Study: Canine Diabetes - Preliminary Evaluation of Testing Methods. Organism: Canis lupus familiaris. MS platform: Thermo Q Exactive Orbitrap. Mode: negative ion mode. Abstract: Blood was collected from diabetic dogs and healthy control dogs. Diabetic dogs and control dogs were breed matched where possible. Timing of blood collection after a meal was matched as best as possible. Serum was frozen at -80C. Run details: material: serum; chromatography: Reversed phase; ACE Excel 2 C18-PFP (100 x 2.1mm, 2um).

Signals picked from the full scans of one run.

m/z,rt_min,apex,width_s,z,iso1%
183.8482,1.10,2.0e5,4,-,-
160.0614,1.10,1.8e5,2,-,-
242.9432,1.10,1.5e5,10,-,-
197.0220,1.10,1.2e5,5,-,-
152.9860,1.10,9.8e4,2,-,-
97.0039,1.10,9.2e4,4,-,-
226.9178,1.10,8.2e4,10,-,-
158.8467,1.10,7.7e4,4,-,-
246.0293,1.11,2.2e5,3,1,11
168.9812,1.11,1.0e5,2,-,-
224.9626,1.11,7.2e4,4,-,-
218.9457,1.11,3.6e5,12,1,7
132.9950,1.11,1.9e5,3,-,-
204.9795,1.11,1.2e5,12,-,-
240.9276,1.11,9.6e4,11,-,-
184.0589,1.11,8.0e4,3,-,-
148.9545,1.11,2.4e5,5,-,-
180.9732,1.11,2.1e5,12,-,-
322.8976,1.11,1.5e5,15,-,-
92.9276,1.12,1.3e5,10,-,-
275.0382,1.12,9.7e4,3,-,-
250.9863,1.12,8.3e4,2,-,-
226.9782,1.12,8.2e4,2,-,-
270.0095,1.12,7.1e4,4,-,-
248.9602,1.12,1.6e5,3,-,-
222.9356,1.12,1.4e5,13,-,-
176.9935,1.12,1.1e5,2,-,-
233.0276,1.12,1.0e5,2,-,-
187.0223,1.13,2.6e5,2,-,-
193.0174,1.13,2.1e5,2,1,9
248.9926,1.13,9.8e4,2,-,-
115.0400,1.13,1.5e5,8,-,-
84.9902,1.13,1.5e5,20,-,-
145.0618,1.13,9.4e4,3,-,-
89.0751,1.13,8.4e4,2,-,-
194.9272,1.13,7.8e4,9,-,-
103.0035,1.13,3.3e5,6,-,-
172.9404,1.13,1.8e5,12,-,-
231.0120,1.13,1.6e5,3,-,-
208.9169,1.13,7.3e4,12,-,-
130.0509,1.14,3.2e5,2,-,-
88.8992,1.14,7.5e4,2,-,-
159.0046,1.14,8.2e4,3,-,-
203.0672,1.15,1.5e5,4,-,-
418.9027,1.15,1.3e5,15,-,-
155.0097,1.15,4.0e5,3,-,-
111.0198,1.15,1.8e5,3,-,-
178.8838,1.16,9.2e4,6,-,-
314.8969,1.16,9.1e4,12,-,-
88.9651,1.16,2.1e5,6,-,-
240.0988,1.16,7.5e4,1,-,-
275.0519,1.16,7.4e4,1,-,-
235.0388,1.17,2.8e5,3,1,11
161.0091,1.17,1.7e5,5,-,-
146.0458,1.17,2.8e5,4,-,-
158.0457,1.17,2.4e5,2,-,-
74.0241,1.17,1.0e5,3,-,-
258.0956,1.17,9.5e4,3,-,-
251.0771,1.18,1.6e5,4,-,-
88.9371,1.18,1.5e5,1,-,-
202.9778,1.18,1.2e5,4,-,-
278.1243,1.18,1.1e5,1,-,-
110.0247,1.18,8.7e4,2,-,-
323.0283,1.18,7.4e4,2,-,-
220.9757,1.18,1.3e5,4,-,-
217.0825,1.18,1.2e5,1,-,-
375.0220,1.18,1.1e5,5,-,-
148.9799,1.18,2.7e5,6,-,-
306.9615,1.18,2.0e5,6,-,-
197.8077,1.18,1.2e5,1,-,-
84.0086,1.18,1.2e5,13,-,-
80.9744,1.19,2.4e5,32,-,-
224.9990,1.19,1.3e5,6,-,-
270.9437,1.19,1.2e5,2,-,-
232.9748,1.19,4.2e5,6,1,6
195.8108,1.19,8.4e4,2,-,-
330.9955,1.19,1.6e5,5,-,-
202.0048,1.19,1.2e5,3,-,-
203.0424,1.19,9.2e4,3,-,-
228.0487,1.19,9.1e4,1,-,-
203.0139,1.20,2.9e5,4,-,-
232.9388,1.20,2.2e5,5,-,-
208.9830,1.20,7.9e4,5,-,-
90.9920,1.20,5.5e5,324,-,-
129.0168,1.20,5.4e5,5,-,-
262.9719,1.20,4.5e5,6,-,-
306.9981,1.20,2.5e5,5,-,-
178.9939,1.20,2.3e5,5,-,-
269.0252,1.20,2.0e5,5,-,-
98.0244,1.20,1.3e5,27,-,-
217.0119,1.20,1.0e5,2,-,-
245.0273,1.20,7.3e4,2,-,-
96.9691,1.21,5.0e5,35,-,-
208.9736,1.21,4.7e5,5,-,-
224.0233,1.21,4.3e5,2,-,-
83.0246,1.21,1.7e5,32,-,-
278.9804,1.21,1.4e5,5,-,-
231.0315,1.21,8.6e4,2,-,-
549.1661,1.21,7.6e4,2,-,-
244.9912,1.21,3.5e5,2,-,-
125.0011,1.21,2.8e5,4,-,-
253.0936,1.21,2.5e5,2,-,-
100.9877,1.21,2.0e5,10,-,-
269.0875,1.21,1.7e5,5,-,-
134.8653,1.21,1.6e5,6,-,-
193.0351,1.21,1.4e5,2,-,-
144.0301,1.21,1.1e5,4,-,-
177.0040,1.21,1.1e5,1,-,-
350.9517,1.21,8.9e4,1,-,-
71.0131,1.21,3.3e5,4,-,-
264.9654,1.21,2.4e5,4,-,-
221.0119,1.21,2.1e5,4,-,-
188.0560,1.21,2.0e5,2,-,-
115.0205,1.21,1.9e5,5,-,-
92.0066,1.21,1.9e5,29,-,-
115.0035,1.21,1.7e5,2,-,-
313.0037,1.21,1.1e5,3,-,-
188.0928,1.21,9.6e4,1,-,-
267.0720,1.21,7.8e4,4,-,-
117.0193,1.22,5.0e5,4,-,-
307.0344,1.22,4.7e5,5,-,-
278.1243,1.22,3.2e5,1,-,-
221.0777,1.22,3.2e5,1,-,-
88.0401,1.22,2.7e5,1,-,-
188.9490,1.22,2.5e5,6,-,-
128.0353,1.22,1.5e5,4,-,-
313.0509,1.22,9.7e4,3,-,-
268.9777,1.22,9.4e4,5,-,-
323.0068,1.22,8.3e4,4,-,-
243.0594,1.22,8.1e4,1,-,-
217.0827,1.22,4.7e5,2,1,9
210.0882,1.22,2.2e5,2,-,-
98.9555,1.22,1.6e5,20,-,-
163.0611,1.22,1.2e5,2,-,-
126.9979,1.22,1.0e5,1,-,-
234.0979,1.22,7.3e4,1,-,-
324.0931,1.22,3.1e5,2,1,11
217.0525,1.22,1.4e5,1,-,-
173.0090,1.22,1.3e5,2,-,-
368.1195,1.22,9.6e4,1,-,-
93.0076,1.22,9.4e4,82,-,-
231.0484,1.22,9.3e4,1,-,-
234.1344,1.23,1.6e5,1,-,-
136.8628,1.23,7.6e4,5,-,-
145.0142,1.24,1.8e5,3,-,-
218.9820,1.24,4.9e5,7,1,6
208.9536,1.24,9.4e4,3,-,-
176.0562,1.24,8.9e4,2,-,-
148.0251,1.24,7.1e4,13,-,-
91.0282,1.24,2.7e5,1,-,-
169.0617,1.24,1.8e5,2,-,-
187.1086,1.25,6.3e5,2,1,10
247.0568,1.25,4.4e5,3,1,9
100.9878,1.25,1.2e5,1,-,-
178.8840,1.25,9.9e4,34,-,-
165.0226,1.26,4.2e5,3,-,-
89.0751,1.26,1.3e5,1,-,-
277.0674,1.26,1.6e5,3,1,8
133.0506,1.27,6.0e5,3,-,-
217.1191,1.28,2.2e5,3,-,-
112.0039,1.28,7.1e4,12,-,-
192.0335,1.29,3.4e5,4,-,-
197.8078,1.29,2.1e5,7,-,-
199.8049,1.29,1.1e5,7,-,-
195.8108,1.29,1.8e5,7,-,-
88.8989,1.29,1.3e5,1,-,-
89.0752,1.29,1.2e5,4,-,-
88.9013,1.30,8.1e4,2,-,-
221.0303,1.31,7.8e4,4,-,-
246.0415,1.31,7.2e4,2,-,-
146.0458,1.31,2.9e5,4,1,6
103.0146,1.31,1.3e5,78,-,-
92.0066,1.32,1.4e5,4,-,-
351.0566,1.32,1.3e5,4,-,-
255.8220,1.32,1.2e5,7,-,-
257.8190,1.32,1.1e5,7,-,-
145.0254,1.32,8.7e4,4,-,-
180.0335,1.33,1.7e5,3,-,-
88.8992,1.33,1.1e5,3,-,-
102.9566,1.34,2.8e5,31,-,-
291.0833,1.35,5.2e5,3,1,11
144.0302,1.35,5.1e5,4,-,-
245.0776,1.35,3.5e5,3,-,-
89.0763,1.35,1.1e5,1,-,-
111.0199,1.35,3.2e5,3,1,7
335.0732,1.35,1.8e5,3,1,15
169.0177,1.35,7.6e4,5,-,-
281.0543,1.36,2.8e5,4,1,12
104.9536,1.36,1.0e5,32,-,-
164.0387,1.37,1.8e5,9,-,-
89.0750,1.37,1.3e5,1,-,-
221.9406,1.37,1.5e5,11,-,-
216.0309,1.38,5.3e5,4,1,8
100.9878,1.38,1.4e5,8,-,-
222.9467,1.38,7.6e4,19,-,-
321.9912,1.38,7.3e4,4,-,-
278.0013,1.38,2.4e5,4,1,7
293.9738,1.39,8.9e4,3,-,-
260.0207,1.39,8.8e4,3,-,-
210.9721,1.40,8.3e4,4,-,-
